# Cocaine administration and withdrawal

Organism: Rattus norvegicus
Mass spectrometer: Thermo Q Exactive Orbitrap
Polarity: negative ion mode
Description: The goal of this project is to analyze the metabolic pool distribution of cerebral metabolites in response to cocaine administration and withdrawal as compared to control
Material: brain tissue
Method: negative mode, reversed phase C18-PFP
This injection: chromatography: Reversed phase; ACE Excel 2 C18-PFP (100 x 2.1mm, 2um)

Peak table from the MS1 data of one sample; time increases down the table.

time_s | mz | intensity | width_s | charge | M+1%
323 | 920.7 | 1.9e4 | 2 | - | -
323 | 716.7 | 1.9e4 | 3 | - | -
323 | 578.7 | 1.9e4 | 5 | - | -
323 | 335.3 | 1.8e4 | 3 | - | -
323 | 942.7 | 1.6e4 | 2 | - | -
323 | 940.8 | 1.4e4 | 4 | - | -
323 | 500.5 | 1.3e4 | 2 | - | -
323 | 485.3 | 1.3e4 | 3 | - | -
324 | 687.5 | 3.3e4 | 2 | - | -
324 | 625.0 | 2.4e4 | 3 | - | -
324 | 391.7 | 2.3e4 | 3 | - | -
324 | 685.1 | 1.7e4 | 3 | - | -
324 | 549.1 | 1.6e4 | 2 | - | -
324 | 312.1 | 1.6e4 | 3 | - | -
324 | 418.4 | 1.3e4 | 3 | - | -
324 | 915.3 | 1.1e4 | 2 | - | -
324 | 916.4 | 1.0e4 | 3 | - | -
324 | 699.6 | 9.9e3 | 2 | - | -
324 | 419.4 | 9.5e3 | 1 | - | -
324 | 593.4 | 2.9e4 | 3 | - | -
324 | 674.8 | 2.6e4 | 1 | - | -
324 | 822.6 | 2.3e4 | 2 | - | -
324 | 680.6 | 2.1e4 | 2 | - | -
324 | 391.2 | 2.1e4 | 4 | - | -
324 | 321.4 | 2.0e4 | 1 | - | -
324 | 392.5 | 1.6e4 | 2 | - | -
324 | 518.3 | 1.4e4 | 3 | - | -
324 | 811.3 | 1.2e4 | 3 | - | -
324 | 404.7 | 1.1e4 | 2 | - | -
324 | 300.3 | 9.7e3 | 2 | - | -
325 | 413.1 | 3.6e4 | 3 | - | -
325 | 222.3 | 3.4e4 | 1 | - | -
325 | 423.3 | 2.2e4 | 1 | - | -
325 | 383.3 | 1.4e4 | 3 | - | -
325 | 319.5 | 1.3e4 | 2 | - | -
325 | 173.2 | 1.1e4 | 1 | - | -
325 | 836.5 | 1.5e4 | 2 | - | -
325 | 407.0 | 1.3e4 | 3 | - | -
325 | 85.0 | 9.0e3 | 2 | - | -
325 | 129.0 | 6.7e3 | 2 | - | -
325 | 145.2 | 5.9e3 | 4 | - | -
325 | 637.5 | 3.6e4 | 3 | - | -
325 | 562.6 | 3.4e4 | 2 | - | -
325 | 952.8 | 3.3e4 | 2 | - | -
325 | 879.6 | 3.2e4 | 3 | - | -
325 | 687.8 | 3.0e4 | 2 | - | -
325 | 353.3 | 2.9e4 | 2 | - | -
325 | 821.3 | 2.9e4 | 3 | - | -
325 | 698.7 | 2.4e4 | 3 | - | -
325 | 318.5 | 2.3e4 | 3 | - | -
325 | 89.0 | 2.1e4 | 3 | - | -
325 | 314.4 | 2.1e4 | 4 | - | -
325 | 816.2 | 1.8e4 | 3 | - | -
325 | 864.8 | 1.2e4 | 4 | - | -
325 | 480.6 | 1.2e4 | 4 | - | -
325 | 209.2 | 9.6e3 | 2 | - | -
325 | 271.3 | 8.2e3 | 2 | - | -
326 | 619.1 | 2.2e4 | 2 | - | -
326 | 806.9 | 1.8e4 | 3 | - | -
326 | 101.0 | 1.3e4 | 3 | - | -
326 | 590.9 | 1.3e4 | 4 | - | -
326 | 447.4 | 3.3e4 | 4 | - | -
326 | 671.3 | 2.8e4 | 3 | - | -
326 | 435.4 | 2.3e4 | 3 | - | -
326 | 448.7 | 2.2e4 | 2 | - | -
326 | 790.6 | 1.9e4 | 4 | - | -
326 | 121.1 | 1.5e4 | 3 | - | -
326 | 457.3 | 1.5e4 | 3 | - | -
327 | 277.2 | 3.5e4 | 4 | - | -
327 | 359.4 | 3.1e4 | 4 | - | -
327 | 647.7 | 2.9e4 | 4 | - | -
327 | 892.9 | 9.2e3 | 6 | - | -
327 | 517.5 | 3.3e4 | 4 | - | -
327 | 685.1 | 3.3e4 | 2 | - | -
327 | 397.1 | 3.3e4 | 3 | - | -
327 | 439.4 | 2.4e4 | 4 | - | -
327 | 655.3 | 2.1e4 | 5 | - | -
327 | 404.2 | 1.4e4 | 4 | - | -
327 | 574.6 | 2.3e4 | 4 | - | -
327 | 87.0 | 1.9e4 | 3 | - | -
328 | 157.1 | 3.2e4 | 2 | - | -
328 | 417.6 | 3.0e4 | 2 | - | -
328 | 911.5 | 2.9e4 | 2 | - | -
328 | 659.4 | 2.2e4 | 2 | - | -
328 | 349.2 | 2.0e4 | 3 | - | -
328 | 999.7 | 1.9e4 | 2 | - | -
328 | 250.3 | 1.7e4 | 3 | - | -
328 | 893.6 | 1.5e4 | 6 | - | -
328 | 971.7 | 1.3e4 | 3 | - | -
328 | 636.4 | 1.2e4 | 4 | - | -
328 | 461.3 | 3.2e4 | 4 | - | -
328 | 423.5 | 2.3e4 | 2 | - | -
328 | 373.1 | 2.2e4 | 3 | - | -
328 | 815.6 | 2.2e4 | 2 | - | -
328 | 899.5 | 2.1e4 | 2 | - | -
328 | 894.8 | 2.0e4 | 3 | - | -
328 | 185.1 | 2.0e4 | 5 | - | -
328 | 113.1 | 1.8e4 | 2 | - | -
328 | 924.0 | 1.6e4 | 4 | - | -
328 | 487.5 | 1.3e4 | 3 | - | -
328 | 369.5 | 1.1e4 | 4 | - | -
328 | 405.1 | 8.9e3 | 3 | - | -
329 | 773.6 | 3.4e4 | 3 | - | -
329 | 334.4 | 3.2e4 | 4 | - | -
329 | 903.3 | 3.0e4 | 7 | - | -
329 | 539.6 | 2.9e4 | 4 | - | -
329 | 229.2 | 2.4e4 | 3 | - | -
329 | 731.3 | 2.2e4 | 6 | - | -
329 | 580.0 | 1.8e4 | 2 | - | -
329 | 735.1 | 1.2e4 | 4 | - | -
329 | 396.5 | 3.2e4 | 3 | - | -
329 | 427.0 | 3.0e4 | 2 | - | -
329 | 905.1 | 2.9e4 | 3 | - | -
329 | 603.0 | 2.7e4 | 2 | - | -
329 | 299.3 | 2.5e4 | 4 | 1 | 26
329 | 335.1 | 2.5e4 | 2 | - | -
329 | 944.6 | 2.0e4 | 3 | - | -
329 | 951.4 | 2.0e4 | 3 | - | -
329 | 672.8 | 1.7e4 | 4 | - | -
329 | 610.7 | 1.6e4 | 2 | - | -
329 | 324.5 | 9.2e3 | 4 | - | -
329 | 539.0 | 3.0e4 | 3 | - | -
329 | 898.4 | 2.4e4 | 6 | - | -
329 | 890.2 | 2.2e4 | 3 | - | -
329 | 291.3 | 2.1e4 | 4 | - | -
329 | 779.1 | 2.0e4 | 2 | - | -
329 | 805.0 | 1.7e4 | 4 | - | -
329 | 623.0 | 1.4e4 | 4 | - | -
329 | 595.6 | 9.7e3 | 3 | - | -
329 | 622.4 | 7.9e3 | 3 | - | -
329 | 740.6 | 6.7e3 | 4 | - | -
330 | 683.3 | 3.2e4 | 3 | - | -
330 | 816.5 | 1.9e4 | 2 | - | -
330 | 976.0 | 1.7e4 | 2 | - | -
330 | 662.5 | 1.5e4 | 5 | - | -
330 | 839.6 | 1.3e4 | 4 | - | -
330 | 671.3 | 1.1e4 | 4 | - | -
330 | 978.0 | 1.1e4 | 2 | - | -
330 | 499.0 | 1.1e4 | 2 | - | -
330 | 670.1 | 9.9e3 | 4 | - | -
330 | 712.6 | 9.6e3 | 8 | - | -
330 | 912.3 | 9.0e3 | 6 | - | -
330 | 926.3 | 8.9e3 | 6 | - | -
330 | 576.3 | 8.7e3 | 2 | - | -
330 | 590.5 | 8.6e3 | 3 | - | -
330 | 594.6 | 8.5e3 | 2 | - | -
330 | 854.4 | 3.2e4 | 3 | - | -
330 | 887.1 | 2.8e4 | 4 | 1 | 65
330 | 892.5 | 2.0e4 | 6 | - | -
330 | 952.1 | 1.5e4 | 2 | - | -
330 | 621.3 | 9.7e3 | 4 | - | -
330 | 679.3 | 6.4e3 | 4 | - | -
330 | 384.5 | 5.2e3 | 3 | - | -
330 | 259.2 | 5.2e3 | 6 | - | -
330 | 632.9 | 2.8e4 | 6 | - | -
330 | 789.4 | 2.3e4 | 5 | - | -
330 | 184.1 | 1.8e4 | 3 | - | -
330 | 507.6 | 1.5e4 | 2 | - | -
330 | 917.2 | 1.5e4 | 6 | 1 | 54
330 | 674.7 | 1.4e4 | 4 | - | -
330 | 900.0 | 1.3e4 | 4 | - | -
330 | 808.3 | 1.2e4 | 2 | - | -
330 | 221.3 | 9.5e3 | 4 | - | -
330 | 906.7 | 8.9e3 | 3 | - | -
330 | 111.1 | 8.4e3 | 3 | - | -
330 | 776.5 | 8.2e3 | 6 | - | -
330 | 580.7 | 8.2e3 | 3 | - | -
330 | 672.0 | 8.0e3 | 3 | - | -
330 | 583.2 | 6.7e3 | 1 | - | -
330 | 750.2 | 6.0e3 | 2 | - | -
330 | 709.1 | 5.9e3 | 3 | - | -
330 | 670.6 | 5.5e3 | 5 | - | -
331 | 339.3 | 2.1e4 | 2 | 1 | 34
331 | 957.2 | 2.0e4 | 2 | 1 | 36
331 | 904.7 | 1.7e4 | 4 | - | -
331 | 821.6 | 1.6e4 | 4 | - | -
331 | 383.1 | 1.6e4 | 2 | - | -
331 | 980.2 | 1.5e4 | 2 | 1 | 66
331 | 807.3 | 1.3e4 | 6 | - | -
331 | 911.9 | 7.3e3 | 3 | - | -
331 | 237.2 | 6.6e3 | 4 | - | -
331 | 145.0 | 5.3e3 | 2 | - | -
331 | 938.6 | 2.5e4 | 2 | 1 | 41
331 | 372.2 | 2.3e4 | 4 | - | -
331 | 839.0 | 1.7e4 | 7 | - | -
331 | 653.2 | 1.5e4 | 2 | - | -
331 | 742.7 | 8.2e3 | 3 | - | -
331 | 173.0 | 7.4e3 | 7 | - | -
331 | 722.5 | 7.3e3 | 15 | - | -
331 | 437.4 | 6.9e3 | 3 | - | -
331 | 496.5 | 6.5e3 | 2 | - | -
331 | 316.2 | 6.1e3 | 3 | - | -
331 | 945.1 | 5.5e3 | 5 | - | -
331 | 278.3 | 5.2e3 | 3 | - | -
331 | 617.6 | 5.1e3 | 4 | - | -
332 | 891.5 | 3.0e4 | 6 | - | -
332 | 311.4 | 2.1e4 | 2 | - | -
332 | 651.4 | 2.0e4 | 3 | - | -
332 | 533.0 | 2.0e4 | 3 | - | -
332 | 655.5 | 1.6e4 | 2 | - | -
332 | 878.7 | 1.1e4 | 3 | - | -
332 | 901.6 | 8.5e3 | 2 | - | -
332 | 925.4 | 7.4e3 | 4 | - | -
332 | 704.7 | 7.4e3 | 1 | - | -
332 | 495.6 | 5.9e3 | 6 | - | -
332 | 786.6 | 5.1e3 | 4 | - | -
332 | 890.9 | 2.7e4 | 3 | - | -
332 | 325.3 | 2.2e4 | 4 | - | -
332 | 382.1 | 1.8e4 | 3 | - | -
332 | 902.9 | 1.7e4 | 4 | - | -
332 | 415.2 | 1.4e4 | 2 | - | -
332 | 643.3 | 1.0e4 | 6 | - | -
332 | 755.4 | 7.6e3 | 2 | - | -
332 | 880.5 | 7.5e3 | 2 | - | -
332 | 941.3 | 7.2e3 | 3 | - | -
332 | 361.2 | 7.1e3 | 4 | - | -
332 | 374.3 | 6.5e3 | 3 | - | -
332 | 389.3 | 5.9e3 | 5 | - | -
332 | 419.7 | 5.3e3 | 3 | - | -
333 | 840.2 | 3.4e4 | 9 | 1 | 52
333 | 819.2 | 2.7e4 | 8 | - | -
333 | 863.5 | 2.3e4 | 2 | - | -
333 | 816.2 | 2.1e4 | 4 | - | -
333 | 328.9 | 1.6e4 | 3 | - | -
333 | 723.4 | 1.2e4 | 5 | - | -
333 | 837.6 | 9.9e3 | 4 | - | -
333 | 593.6 | 9.7e3 | 2 | - | -
333 | 85.0 | 9.5e3 | 5 | - | -
333 | 658.6 | 9.4e3 | 4 | - | -
333 | 439.3 | 6.9e3 | 5 | - | -
333 | 547.3 | 6.3e3 | 6 | - | -
333 | 367.5 | 6.2e3 | 3 | - | -
333 | 327.5 | 5.6e3 | 3 | - | -
333 | 646.6 | 2.4e4 | 5 | - | -
333 | 856.5 | 1.7e4 | 4 | - | -
333 | 782.9 | 1.6e4 | 2 | - | -
333 | 677.3 | 1.5e4 | 9 | - | -
333 | 653.5 | 1.4e4 | 9 | - | -
333 | 806.4 | 1.2e4 | 4 | - | -
333 | 881.5 | 1.2e4 | 10 | - | -
333 | 536.6 | 1.1e4 | 2 | - | -
333 | 705.8 | 1.1e4 | 2 | - | -
333 | 959.0 | 8.1e3 | 2 | - | -
333 | 672.3 | 8.0e3 | 2 | - | -
333 | 565.6 | 6.7e3 | 3 | - | -
333 | 424.8 | 6.5e3 | 5 | - | -
333 | 583.9 | 6.3e3 | 3 | - | -
333 | 630.8 | 1.0e4 | 5 | - | -
333 | 398.4 | 9.7e3 | 5 | - | -
333 | 387.3 | 8.8e3 | 4 | - | -
334 | 854.2 | 3.1e4 | 7 | 1 | 56
334 | 888.4 | 1.7e4 | 3 | - | -
334 | 791.6 | 1.5e4 | 2 | - | -
334 | 433.3 | 1.4e4 | 3 | 1 | 35
334 | 423.1 | 1.4e4 | 5 | - | -
334 | 479.4 | 1.4e4 | 3 | - | -
334 | 887.5 | 1.1e4 | 3 | - | -
334 | 828.4 | 1.1e4 | 4 | - | -
334 | 520.5 | 6.8e3 | 4 | - | -
334 | 709.6 | 6.5e3 | 9 | - | -
334 | 774.5 | 3.3e4 | 2 | - | -
334 | 928.1 | 3.1e4 | 3 | - | -
334 | 414.8 | 2.6e4 | 3 | - | -
334 | 475.5 | 2.5e4 | 3 | - | -
334 | 958.3 | 2.3e4 | 2 | - | -
334 | 875.6 | 2.3e4 | 5 | - | -
334 | 673.4 | 2.2e4 | 4 | - | -
334 | 409.3 | 2.2e4 | 4 | - | -
334 | 371.1 | 2.0e4 | 3 | - | -
334 | 143.1 | 1.9e4 | 3 | - | -
334 | 923.7 | 1.9e4 | 5 | - | -
334 | 508.5 | 1.9e4 | 2 | - | -
334 | 734.8 | 1.8e4 | 2 | - | -
334 | 770.6 | 1.2e4 | 2 | - | -
334 | 410.1 | 1.2e4 | 2 | - | -
334 | 151.0 | 1.1e4 | 4 | - | -
334 | 530.9 | 6.8e3 | 5 | - | -
335 | 778.3 | 3.5e4 | 5 | - | -
335 | 459.4 | 3.5e4 | 3 | - | -
335 | 650.3 | 3.5e4 | 2 | - | -
335 | 691.5 | 3.4e4 | 3 | - | -
335 | 792.5 | 2.7e4 | 4 | - | -
335 | 716.5 | 2.5e4 | 7 | - | -
335 | 795.2 | 2.5e4 | 3 | - | -
335 | 906.2 | 2.4e4 | 5 | - | -
335 | 354.5 | 2.3e4 | 2 | - | -
335 | 343.2 | 2.2e4 | 2 | - | -
335 | 665.4 | 2.1e4 | 2 | - | -
335 | 762.7 | 2.1e4 | 3 | - | -
335 | 686.4 | 2.0e4 | 2 | - | -
335 | 614.4 | 2.0e4 | 1 | - | -
335 | 889.7 | 1.9e4 | 2 | - | -
335 | 448.6 | 1.7e4 | 4 | - | -
335 | 402.4 | 1.6e4 | 2 | - | -
335 | 880.4 | 1.6e4 | 5 | - | -
335 | 352.1 | 1.6e4 | 3 | - | -
335 | 730.5 | 1.4e4 | 4 | - | -
335 | 441.3 | 1.4e4 | 2 | - | -
335 | 864.4 | 1.4e4 | 6 | - | -
335 | 942.6 | 1.3e4 | 3 | - | -
335 | 976.9 | 1.2e4 | 4 | - | -
335 | 947.1 | 1.2e4 | 4 | - | -
335 | 619.3 | 1.2e4 | 2 | - | -
335 | 487.3 | 8.0e3 | 4 | - | -
335 | 420.4 | 7.8e3 | 3 | - | -
335 | 803.1 | 6.3e3 | 4 | - | -
335 | 979.6 | 5.5e3 | 3 | - | -
335 | 825.4 | 5.4e3 | 5 | - | -
335 | 818.1 | 3.6e4 | 7 | - | -
335 | 404.4 | 2.6e4 | 2 | - | -
335 | 886.8 | 2.1e4 | 4 | - | -
335 | 910.3 | 2.1e4 | 6 | - | -
335 | 363.2 | 1.8e4 | 3 | - | -
335 | 460.5 | 1.8e4 | 3 | - | -
335 | 764.6 | 1.6e4 | 3 | 1 | 62
335 | 937.9 | 1.6e4 | 3 | - | -
335 | 967.8 | 1.5e4 | 5 | - | -
335 | 909.5 | 1.4e4 | 5 | - | -
335 | 607.5 | 1.2e4 | 5 | - | -
335 | 721.6 | 1.2e4 | 5 | - | -
335 | 777.6 | 1.1e4 | 3 | - | -
335 | 436.3 | 8.6e3 | 5 | - | -
335 | 812.0 | 7.9e3 | 4 | - | -
335 | 919.5 | 7.8e3 | 4 | - | -
335 | 763.3 | 6.8e3 | 4 | - | -
336 | 897.3 | 3.4e4 | 4 | - | -
336 | 225.2 | 1.9e4 | 2 | - | -
336 | 521.9 | 1.9e4 | 5 | - | -
336 | 684.4 | 1.9e4 | 3 | - | -
336 | 395.5 | 1.7e4 | 5 | - | -
336 | 843.0 | 1.6e4 | 3 | - | -
336 | 416.5 | 1.5e4 | 2 | - | -
336 | 882.1 | 1.4e4 | 5 | - | -
336 | 932.7 | 1.3e4 | 2 | - | -
336 | 341.1 | 1.2e4 | 6 | - | -
336 | 956.4 | 1.1e4 | 3 | - | -
336 | 742.5 | 9.8e3 | 8 | - | -
336 | 541.4 | 9.1e3 | 4 | - | -
336 | 915.5 | 6.9e3 | 4 | - | -
336 | 512.5 | 6.4e3 | 6 | - | -
336 | 590.5 | 2.5e4 | 1 | - | -
336 | 826.4 | 2.4e4 | 3 | 1 | 20
336 | 729.1 | 2.3e4 | 3 | - | -
336 | 323.4 | 2.3e4 | 2 | - | -
336 | 606.9 | 2.0e4 | 2 | - | -
336 | 793.2 | 1.9e4 | 3 | - | -
336 | 896.3 | 1.9e4 | 3 | - | -
336 | 231.2 | 1.8e4 | 3 | 1 | 24
336 | 480.4 | 1.8e4 | 2 | - | -
336 | 868.5 | 1.8e4 | 8 | - | -
336 | 249.3 | 1.6e4 | 2 | - | -
336 | 326.6 | 1.6e4 | 4 | - | -
336 | 756.4 | 1.5e4 | 4 | - | -
336 | 392.9 | 1.5e4 | 6 | - | -
336 | 939.6 | 1.5e4 | 3 | - | -
336 | 677.7 | 1.5e4 | 5 | - | -
336 | 610.9 | 1.4e4 | 3 | - | -
336 | 780.0 | 1.4e4 | 3 | - | -
336 | 951.2 | 1.3e4 | 2 | - | -
336 | 122.9 | 1.3e4 | 2 | - | -
336 | 201.2 | 1.1e4 | 4 | - | -
336 | 800.3 | 1.1e4 | 3 | - | -
336 | 735.5 | 9.7e3 | 4 | - | -
336 | 824.3 | 7.9e3 | 4 | - | -
336 | 504.4 | 6.9e3 | 5 | - | -
336 | 732.6 | 3.5e4 | 2 | - | -
336 | 465.2 | 3.4e4 | 2 | - | -
336 | 902.8 | 3.2e4 | 4 | - | -
336 | 564.7 | 2.9e4 | 2 | - | -
336 | 894.2 | 2.8e4 | 2 | - | -
336 | 399.3 | 2.5e4 | 2 | - | -
336 | 851.5 | 2.5e4 | 7 | - | -
336 | 592.8 | 2.3e4 | 5 | 1 | 33
336 | 731.7 | 2.3e4 | 4 | - | -
336 | 686.8 | 2.2e4 | 2 | - | -
336 | 687.8 | 2.1e4 | 2 | - | -
336 | 551.6 | 1.9e4 | 4 | - | -
336 | 369.4 | 1.9e4 | 2 | - | -
336 | 452.4 | 1.9e4 | 2 | - | -
336 | 267.4 | 1.8e4 | 3 | - | -
336 | 890.4 | 1.7e4 | 10 | - | -
336 | 589.7 | 1.7e4 | 2 | - | -
336 | 337.1 | 1.7e4 | 2 | - | -
336 | 397.9 | 1.5e4 | 6 | - | -
336 | 115.1 | 1.4e4 | 2 | - | -
336 | 948.5 | 1.4e4 | 2 | - | -
336 | 307.2 | 1.4e4 | 3 | - | -
336 | 926.0 | 1.1e4 | 4 | - | -
336 | 923.2 | 1.1e4 | 5 | - | -
336 | 740.6 | 9.8e3 | 3 | - | -
336 | 669.4 | 8.5e3 | 2 | - | -
336 | 977.7 | 8.1e3 | 4 | - | -
336 | 220.2 | 6.9e3 | 7 | - | -
336 | 558.2 | 6.3e3 | 4 | - | -
336 | 463.0 | 6.2e3 | 3 | - | -
336 | 203.2 | 5.8e3 | 3 | - | -
336 | 973.1 | 5.4e3 | 4 | - | -
337 | 367.1 | 2.8e4 | 2 | - | -
337 | 682.5 | 1.8e4 | 7 | - | -
337 | 405.6 | 1.8e4 | 4 | - | -
